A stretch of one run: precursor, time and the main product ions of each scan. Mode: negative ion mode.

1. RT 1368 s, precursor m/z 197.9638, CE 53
61.9883 100
68.9960 11
91.9896 4
110.9510 4

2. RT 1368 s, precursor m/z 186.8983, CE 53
52.9274 6
61.9885 100
91.9919 19
122.8959 43

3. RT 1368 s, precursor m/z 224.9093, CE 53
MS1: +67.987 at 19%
61.9884 100
81.0448 16
87.9262 45
91.9916 27
104.9293 75
173.0038 17

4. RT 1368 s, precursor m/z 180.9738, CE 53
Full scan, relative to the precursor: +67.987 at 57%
51.6608 28
75.4384 36
84.8103 30
92.9210 100
136.9118 57

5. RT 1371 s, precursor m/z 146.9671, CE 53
61.9883 100

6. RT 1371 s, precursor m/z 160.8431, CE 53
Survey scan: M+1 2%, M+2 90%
70.9308 3
91.9909 6
160.8434 100

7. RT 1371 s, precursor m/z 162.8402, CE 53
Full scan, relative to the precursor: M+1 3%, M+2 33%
50.9086 4
61.9609 5
61.9883 24
64.0782 4
91.9926 7
135.9016 5
162.8408 100

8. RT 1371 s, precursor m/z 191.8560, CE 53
60.0756 5
61.9883 100
87.0798 6
145.8639 45
163.8747 28

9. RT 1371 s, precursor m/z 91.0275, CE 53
58.4317 91
64.7304 88
80.6105 91
86.5818 92
89.2617 100

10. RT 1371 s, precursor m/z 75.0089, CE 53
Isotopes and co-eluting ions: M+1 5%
57.7444 10
62.4979 8
63.2806 7
75.0091 100

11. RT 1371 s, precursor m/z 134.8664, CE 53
65.0145 27
76.9105 9
89.0250 24
92.0261 44
108.9234 10
134.8669 100

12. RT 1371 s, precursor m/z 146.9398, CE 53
61.9884 100

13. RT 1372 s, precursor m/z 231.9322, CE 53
61.9884 100
63.1660 14
72.6041 17
91.9932 38
110.8832 15
182.4682 16
189.6683 18

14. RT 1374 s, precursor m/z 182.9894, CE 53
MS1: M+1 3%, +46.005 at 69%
68.9958 100
112.9871 25

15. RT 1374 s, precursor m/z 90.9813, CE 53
60.6412 90
65.5066 79
68.1242 100
69.9327 94

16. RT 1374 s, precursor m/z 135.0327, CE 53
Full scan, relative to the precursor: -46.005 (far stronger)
65.0147 21
88.0398 14
89.0253 61
91.9937 17
92.0260 100
129.8869 13
135.0331 75

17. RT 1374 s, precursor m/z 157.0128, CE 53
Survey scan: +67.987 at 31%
52.9980 19
75.9318 21
86.9335 22
89.0254 100
92.9898 24

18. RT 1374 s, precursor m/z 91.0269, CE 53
59.9853 100
61.5143 63
62.9967 72

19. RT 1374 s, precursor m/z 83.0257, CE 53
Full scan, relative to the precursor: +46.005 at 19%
60.1186 14
68.0198 16
69.9442 15
72.3543 17
78.4058 17
83.0255 100

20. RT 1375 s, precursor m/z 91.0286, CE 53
65.6063 78
78.0612 89
88.2337 100

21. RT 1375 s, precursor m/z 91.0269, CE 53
56.1877 66
61.5425 72
63.2829 73
64.9846 63
85.1915 69
91.0296 100

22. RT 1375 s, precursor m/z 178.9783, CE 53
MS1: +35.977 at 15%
80.9802 29
84.9914 100
131.1313 30
144.1147 31

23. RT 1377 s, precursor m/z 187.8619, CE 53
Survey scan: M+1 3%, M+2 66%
61.9883 100
141.8694 64
159.8800 42
187.8630 6

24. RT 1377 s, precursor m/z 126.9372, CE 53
82.9465 100
91.9932 10
96.9328 6

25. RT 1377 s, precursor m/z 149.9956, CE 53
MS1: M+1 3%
79.0383 63
118.1100 58
138.0030 73
149.9959 100

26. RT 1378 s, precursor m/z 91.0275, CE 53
56.9005 89
71.6536 100
81.5356 86
85.1850 97

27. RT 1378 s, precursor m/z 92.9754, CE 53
50.3323 56
59.7824 65
62.4650 71
62.4829 61
63.0521 67
63.1990 61
65.0145 100
81.8120 62

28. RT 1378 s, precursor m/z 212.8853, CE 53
61.9883 88
74.9792 13
94.0258 13
120.9003 100

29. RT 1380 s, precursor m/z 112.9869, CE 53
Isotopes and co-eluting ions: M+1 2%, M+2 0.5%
68.9958 100

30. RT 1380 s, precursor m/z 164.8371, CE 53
51.9989 16
78.9598 33
91.9903 25
91.9954 22
96.9618 20
164.8371 100

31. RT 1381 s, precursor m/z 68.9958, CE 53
57.1070 82
57.4598 83
59.6711 84
60.1103 100
61.0666 100

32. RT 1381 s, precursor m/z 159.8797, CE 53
61.9883 100
70.0153 11
141.8695 62
159.8803 33

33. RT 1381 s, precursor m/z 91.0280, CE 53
57.5539 97
64.9221 100
65.0492 87
65.8549 92

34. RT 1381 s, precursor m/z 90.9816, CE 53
53.9254 91
62.2387 100

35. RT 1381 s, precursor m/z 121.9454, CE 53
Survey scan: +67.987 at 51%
61.9884 100
94.0307 32

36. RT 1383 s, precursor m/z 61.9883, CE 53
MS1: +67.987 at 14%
61.9884 100

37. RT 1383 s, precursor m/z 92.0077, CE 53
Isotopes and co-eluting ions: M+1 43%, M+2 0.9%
82.6877 100
89.5911 92

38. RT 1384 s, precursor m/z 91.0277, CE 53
72.8397 87
75.2940 100
80.3268 94

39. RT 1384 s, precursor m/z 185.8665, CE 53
55.0338 9
61.9883 100
109.0279 13
114.0606 12
139.8741 50
157.8853 25

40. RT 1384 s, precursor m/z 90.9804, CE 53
52.2477 77
55.9617 77
61.1302 100
73.1496 94
78.5072 89
83.3773 84

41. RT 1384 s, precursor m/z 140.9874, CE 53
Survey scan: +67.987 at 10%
51.1615 46
53.6198 40
57.7538 48
61.6848 44
76.6572 56
79.9932 44
82.2668 44
91.9905 100

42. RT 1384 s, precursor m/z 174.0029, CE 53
61.9884 100
73.4674 7
122.2021 7
136.3885 6
138.1334 7

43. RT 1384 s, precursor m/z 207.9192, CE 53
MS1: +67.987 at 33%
61.9883 100
91.9891 16
91.9941 13
187.0969 12

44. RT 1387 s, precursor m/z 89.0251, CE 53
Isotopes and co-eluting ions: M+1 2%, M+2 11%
56.7112 2
67.5866 2
89.0251 100

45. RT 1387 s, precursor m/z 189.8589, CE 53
61.9884 100
143.8665 60
161.8770 35
189.8590 5

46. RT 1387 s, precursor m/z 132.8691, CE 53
68.9956 60
71.0139 19
91.9907 11
132.8694 100

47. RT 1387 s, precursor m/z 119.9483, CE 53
61.9883 100
91.9897 6

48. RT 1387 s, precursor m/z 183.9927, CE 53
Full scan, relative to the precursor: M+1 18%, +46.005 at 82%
57.9757 14
68.9958 100
69.9993 42
112.9871 13
113.9900 13
137.1439 6

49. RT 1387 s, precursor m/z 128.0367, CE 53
59.8946 24
91.9936 27
128.0368 100

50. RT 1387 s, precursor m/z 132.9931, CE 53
53.4365 13
54.6745 14
59.6648 14
59.6706 13
60.6447 12
64.7566 14
68.9958 100
86.7217 17
91.9911 31
96.1583 15
105.2378 15
123.6122 15

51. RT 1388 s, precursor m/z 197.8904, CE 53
61.9883 100
68.9960 14
77.9713 5
78.9155 5
91.9929 9
101.9486 5
126.1496 6
164.0547 6
192.2258 6

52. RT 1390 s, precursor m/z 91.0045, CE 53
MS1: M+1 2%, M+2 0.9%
51.8955 67
57.0643 70
58.8990 66
62.9443 72
64.0975 100
65.0856 71
71.0893 92
77.8895 98
78.9839 94
89.0705 86

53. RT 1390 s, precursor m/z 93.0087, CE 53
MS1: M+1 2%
54.1745 76
56.8938 89
69.3306 100

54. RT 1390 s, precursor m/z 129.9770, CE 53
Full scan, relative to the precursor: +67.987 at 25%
61.9884 100

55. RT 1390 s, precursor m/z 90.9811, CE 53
51.3049 84
52.4860 97
53.4069 90
56.9292 100

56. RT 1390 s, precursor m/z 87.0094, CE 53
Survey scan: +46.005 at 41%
52.2387 53
53.1246 50
69.8855 56
87.0094 100

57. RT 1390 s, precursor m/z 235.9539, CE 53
61.9884 100

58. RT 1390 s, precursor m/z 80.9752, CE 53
52.9122 73
53.0429 96
54.9348 86
54.9885 75
55.9751 88
56.0801 100
58.9485 79
70.0299 74
70.9381 72
71.0140 71
71.8785 77
74.9867 91
75.0686 72
78.8877 78

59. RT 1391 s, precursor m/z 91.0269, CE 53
59.4318 95
85.7359 100

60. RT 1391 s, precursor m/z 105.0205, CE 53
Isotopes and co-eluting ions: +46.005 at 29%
50.0312 12
59.0138 100
63.3209 14
64.2526 14
81.4249 15
86.7187 17
91.9922 16

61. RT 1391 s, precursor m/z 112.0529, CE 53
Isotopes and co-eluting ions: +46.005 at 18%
55.5217 18
71.4119 17
87.7660 19
91.9904 23
112.0530 100

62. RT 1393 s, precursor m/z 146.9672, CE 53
61.9883 100

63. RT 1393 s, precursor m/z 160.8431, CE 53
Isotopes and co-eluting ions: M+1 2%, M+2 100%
64.0853 4
69.9781 4
120.8697 5
153.0112 5
160.8434 100

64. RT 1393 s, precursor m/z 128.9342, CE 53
52.3302 8
63.1713 10
75.9506 10
84.9436 100
119.0121 11
124.1946 10

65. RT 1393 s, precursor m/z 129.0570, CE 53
51.4599 12
64.3041 11
70.3922 11
84.9436 100
91.9914 19

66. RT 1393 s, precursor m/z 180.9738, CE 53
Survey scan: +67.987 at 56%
57.2331 27
60.9625 27
81.4750 27
92.9210 100
129.0076 39
129.3313 35

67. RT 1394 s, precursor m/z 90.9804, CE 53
52.4448 76
68.7157 100
86.9083 95

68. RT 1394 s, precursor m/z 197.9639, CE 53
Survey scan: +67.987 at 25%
61.9883 100
68.9958 18
73.0217 4
131.9799 5
146.9929 5
195.1360 5

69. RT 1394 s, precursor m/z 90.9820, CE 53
51.3663 79
51.6351 80
67.8167 83
73.0051 84
78.9458 100

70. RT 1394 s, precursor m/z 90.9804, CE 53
55.4183 95
58.5918 84
60.4064 93
63.3091 81
66.6991 94
74.1339 100
78.4820 93

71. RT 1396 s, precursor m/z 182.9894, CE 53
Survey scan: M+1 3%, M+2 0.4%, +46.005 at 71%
68.9959 100
112.9871 27

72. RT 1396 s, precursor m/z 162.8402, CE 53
61.9884 30
91.9918 10
145.9001 5
162.8405 100

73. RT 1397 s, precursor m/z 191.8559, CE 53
61.9883 100
136.0479 7
145.8634 43
163.8743 41

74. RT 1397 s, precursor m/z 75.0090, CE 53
60.6075 7
75.0090 100

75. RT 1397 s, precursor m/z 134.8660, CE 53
65.0147 27
79.9986 10
89.0251 29
91.9914 10
92.0263 54
134.8669 100

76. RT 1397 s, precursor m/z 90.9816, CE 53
54.0036 91
54.8146 92
60.8299 86
82.7948 100
84.5878 94

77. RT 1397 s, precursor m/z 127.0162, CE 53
50.0239 5
82.9466 100
87.1610 6
90.4630 6
122.2907 6

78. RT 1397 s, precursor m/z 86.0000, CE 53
52.6092 27
74.4671 30
86.0004 100

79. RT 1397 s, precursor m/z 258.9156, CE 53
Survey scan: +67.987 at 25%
61.9882 45
76.9378 42
89.0492 44
91.9910 100
101.0241 40
177.0797 46
190.9834 48

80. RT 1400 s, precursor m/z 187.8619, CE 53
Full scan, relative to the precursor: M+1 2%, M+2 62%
61.9883 100
141.8694 66
159.8800 43
187.8619 6

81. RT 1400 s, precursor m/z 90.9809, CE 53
51.5500 78
56.0246 92
57.2214 90
60.3524 84
67.2069 96
69.6796 100
74.7463 93
83.3620 83
88.8867 93

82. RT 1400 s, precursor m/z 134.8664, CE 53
57.8937 10
65.0146 23
89.0252 22
91.9910 15
92.0262 68
134.8668 100

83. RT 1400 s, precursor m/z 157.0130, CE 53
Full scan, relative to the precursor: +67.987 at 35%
69.0963 32
79.8707 40
89.0250 100
106.1211 39

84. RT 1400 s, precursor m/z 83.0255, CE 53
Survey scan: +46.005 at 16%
50.2373 14
53.8099 14
55.4707 17
66.3706 19
67.3681 16
69.4333 18
83.0256 100

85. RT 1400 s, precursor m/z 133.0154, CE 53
68.9958 100
115.0052 28
115.0602 15

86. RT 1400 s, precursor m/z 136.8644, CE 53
52.7518 19
53.2484 20
65.3463 23
74.5307 25
81.7400 25
91.9931 45
93.0352 38
136.8642 100

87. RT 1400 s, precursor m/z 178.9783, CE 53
65.9534 27
84.9210 32
84.9912 100
91.9903 53

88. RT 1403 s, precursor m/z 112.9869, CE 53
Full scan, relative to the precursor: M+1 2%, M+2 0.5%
68.9959 100

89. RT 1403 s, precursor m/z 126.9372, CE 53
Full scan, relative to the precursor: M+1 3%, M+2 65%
53.3900 5
64.7116 5
82.9465 100
85.4826 5
90.1353 5
91.9914 14
93.6661 6
97.3103 5

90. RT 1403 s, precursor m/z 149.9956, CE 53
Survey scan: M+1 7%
53.0822 83
85.9726 89
91.9898 98
127.1535 83
149.9964 100

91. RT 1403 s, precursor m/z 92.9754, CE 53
53.7795 47
61.9126 52
65.0148 100
67.7032 54
71.2903 52
75.4607 55

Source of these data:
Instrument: Thermo Q Exactive Orbitrap
This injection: run type: pooled QC; sample source: Quality Control; chromatography: HILIC; Merck SeQuant ZIC-HILIC (150 x 2.1 mm, 5 µm); treatment group: Quality Control; material: Duodenum
Study: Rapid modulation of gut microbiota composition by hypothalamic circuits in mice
